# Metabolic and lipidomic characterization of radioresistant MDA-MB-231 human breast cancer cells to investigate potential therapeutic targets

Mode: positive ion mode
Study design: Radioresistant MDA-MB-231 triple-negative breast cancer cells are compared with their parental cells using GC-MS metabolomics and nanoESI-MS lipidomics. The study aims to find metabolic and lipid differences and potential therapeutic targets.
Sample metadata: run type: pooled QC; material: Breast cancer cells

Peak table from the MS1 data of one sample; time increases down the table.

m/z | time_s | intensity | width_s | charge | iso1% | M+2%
1055.6 | 84 | 2.8e4 | 1 | 1 | 46 | -
734.1 | 84 | 2.7e4 | 2 | - | - | -
706.4 | 84 | 2.5e4 | 3 | - | - | -
794.4 | 84 | 2.5e4 | 5 | - | - | -
703.7 | 84 | 2.2e4 | 2 | - | - | -
1156.7 | 84 | 2.2e4 | 2 | - | - | -
596.2 | 84 | 2.1e4 | 7 | - | - | -
1042.0 | 84 | 1.9e4 | 6 | - | - | -
770.7 | 84 | 1.9e4 | 2 | - | - | -
826.4 | 84 | 2.1e4 | 7 | - | - | -
798.2 | 84 | 1.9e4 | 5 | - | - | -
591.5 | 84 | 1.9e4 | 3 | - | - | -
1087.0 | 84 | 1.8e4 | 2 | 1 | 73 | -
895.2 | 84 | 2.8e4 | 5 | - | - | -
734.9 | 84 | 2.6e4 | 3 | - | - | -
766.6 | 84 | 2.0e4 | 1 | 1 | 70 | -
577.8 | 84 | 1.9e4 | 3 | - | - | -
837.9 | 84 | 1.9e4 | 1 | - | - | -
730.4 | 84 | 1.9e4 | 1 | 1 | 70 | -
625.6 | 84 | 2.2e4 | 4 | - | - | -
778.4 | 84 | 2.0e4 | 3 | - | - | -
1042.5 | 84 | 1.9e4 | 8 | - | - | -
594.2 | 84 | 3.1e4 | 5 | - | - | -
508.6 | 84 | 3.0e4 | 6 | - | - | -
1043.9 | 84 | 2.2e4 | 5 | 1 | 60 | -
1040.1 | 84 | 2.1e4 | 3 | - | - | -
748.3 | 84 | 1.8e4 | 6 | - | - | -
832.8 | 84 | 2.7e4 | 1 | - | - | -
823.6 | 84 | 2.3e4 | 5 | - | - | -
811.4 | 84 | 2.1e4 | 6 | - | - | -
616.0 | 84 | 2.1e4 | 11 | - | - | -
756.5 | 84 | 1.9e4 | 3 | - | - | -
758.3 | 85 | 3.0e4 | 1 | - | - | -
798.3 | 85 | 2.7e4 | 6 | - | - | -
752.4 | 85 | 2.4e4 | 2 | - | - | -
835.4 | 85 | 1.9e4 | 10 | - | - | -
610.0 | 85 | 3.3e4 | 2 | - | - | -
593.5 | 85 | 2.8e4 | 9 | - | - | -
816.0 | 85 | 2.8e4 | 5 | - | - | -
565.1 | 85 | 2.4e4 | 5 | - | - | -
1008.5 | 85 | 2.2e4 | 8 | - | - | -
836.4 | 85 | 2.1e4 | 14 | - | - | -
747.0 | 85 | 2.1e4 | 2 | - | - | -
576.0 | 85 | 2.1e4 | 5 | - | - | -
616.9 | 85 | 2.0e4 | 17 | - | - | -
734.5 | 85 | 2.9e4 | 3 | - | - | -
721.4 | 85 | 2.7e4 | 6 | - | - | -
719.5 | 85 | 2.2e4 | 5 | - | - | -
623.1 | 85 | 1.9e4 | 2 | - | - | -
1015.5 | 85 | 1.8e4 | 5 | - | - | -
1015.3 | 85 | 2.0e4 | 6 | - | - | -
776.6 | 85 | 2.0e4 | 4 | - | - | -
676.9 | 85 | 1.9e4 | 3 | - | - | -
844.1 | 85 | 1.9e4 | 4 | - | - | -
592.6 | 85 | 3.0e4 | 8 | - | - | -
808.5 | 85 | 3.0e4 | 11 | - | - | -
718.6 | 85 | 2.5e4 | 3 | - | - | -
1034.8 | 85 | 2.0e4 | 1 | - | - | -
1072.0 | 85 | 1.9e4 | 1 | - | - | -
817.0 | 85 | 3.1e4 | 19 | - | - | -
794.8 | 85 | 2.8e4 | 1 | - | - | -
790.2 | 85 | 2.8e4 | 7 | - | - | -
1168.2 | 85 | 2.6e4 | 1 | - | - | -
1036.1 | 85 | 2.2e4 | 6 | - | - | -
775.6 | 85 | 2.2e4 | 2 | - | - | -
772.7 | 85 | 2.2e4 | 9 | - | - | -
812.6 | 85 | 2.0e4 | 4 | - | - | -
897.0 | 85 | 2.0e4 | 3 | - | - | -
684.2 | 85 | 1.9e4 | 6 | - | - | -
504.7 | 85 | 1.9e4 | 5 | - | - | -
687.0 | 85 | 1.8e4 | 3 | - | - | -
600.8 | 85 | 2.5e4 | 5 | - | - | -
592.1 | 85 | 2.3e4 | 6 | - | - | -
685.1 | 85 | 2.2e4 | 10 | - | - | -
1013.9 | 86 | 3.2e4 | 1 | - | - | -
746.3 | 86 | 3.2e4 | 8 | - | - | -
832.4 | 86 | 2.5e4 | 10 | - | - | -
825.4 | 86 | 2.2e4 | 4 | - | - | -
809.5 | 86 | 2.1e4 | 9 | - | - | -
642.2 | 86 | 1.8e4 | 4 | - | - | -
585.0 | 86 | 2.9e4 | 3 | - | - | -
595.6 | 86 | 2.7e4 | 5 | - | - | -
833.1 | 86 | 2.5e4 | 4 | - | - | -
782.1 | 86 | 2.3e4 | 3 | - | - | -
703.3 | 86 | 2.1e4 | 3 | - | - | -
821.0 | 86 | 2.8e4 | 9 | - | - | -
684.0 | 86 | 2.6e4 | 7 | - | - | -
522.4 | 86 | 2.1e4 | 5 | - | - | -
792.6 | 86 | 2.0e4 | 17 | - | - | -
1054.6 | 86 | 2.0e4 | 1 | - | - | -
537.1 | 86 | 1.9e4 | 5 | - | - | -
1044.3 | 86 | 1.9e4 | 3 | - | - | -
842.9 | 86 | 1.8e4 | 7 | - | - | -
586.0 | 86 | 1.8e4 | 6 | - | - | -
851.4 | 86 | 1.8e4 | 3 | - | - | -
895.7 | 86 | 3.6e4 | 14 | 1 | 70 | -
810.5 | 86 | 2.5e4 | 8 | - | - | -
563.4 | 86 | 3.8e4 | 2 | - | - | -
814.8 | 86 | 3.1e4 | 3 | - | - | -
823.1 | 86 | 2.6e4 | 13 | - | - | -
